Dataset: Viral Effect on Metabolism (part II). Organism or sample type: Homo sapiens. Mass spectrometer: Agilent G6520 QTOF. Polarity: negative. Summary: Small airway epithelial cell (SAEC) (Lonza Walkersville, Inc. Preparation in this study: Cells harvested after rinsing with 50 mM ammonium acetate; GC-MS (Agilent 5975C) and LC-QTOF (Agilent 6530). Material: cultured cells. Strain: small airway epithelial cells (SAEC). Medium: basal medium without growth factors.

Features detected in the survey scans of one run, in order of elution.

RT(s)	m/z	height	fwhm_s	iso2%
529	365.244	1.3e3	10	-
529	474.264	1.3e3	8	-
529	329.091	1.2e3	23	-
530	449.283	1.5e3	10	-
530	489.284	1.5e3	10	-
532	250.039	1.6e3	16	-
532	195.047	1.3e3	8	-
533	232.924	2.1e3	300	-
533	365.249	1.3e3	6	-
533	250.980	1.3e3	7	-
534	605.998	1.2e3	384	-
536	262.075	2.3e3	63	-
536	165.025	1.4e3	5	-
536	446.268	1.4e3	14	-
536	273.012	1.2e3	7	-
538	307.016	1.6e3	5	-
538	213.184	1.3e3	90	-
538	462.275	1.2e3	18	-
538	352.856	1.2e3	77	-
538	564.344	1.2e3	8	-
539	459.303	1.8e3	9	-
541	250.035	1.5e3	7	-
541	472.254	1.5e3	49	-
541	273.017	1.3e3	115	-
541	504.240	1.3e3	28	-
541	486.253	1.2e3	34	-
542	497.279	1.2e3	10	-
543	473.282	2.1e3	146	-
543	155.946	1.5e3	9	-
544	474.268	1.5e3	10	-
544	134.975	1.3e3	13	-
545	347.014	1.8e3	28	-
545	339.194	1.7e3	9	-
545	183.008	1.7e3	23	-
545	347.087	1.5e3	33	-
545	277.051	1.5e3	23	-
545	257.237	1.4e3	25	-
545	279.234	1.4e3	23	-
545	258.922	1.3e3	71	-
546	244.988	1.3e3	30	-
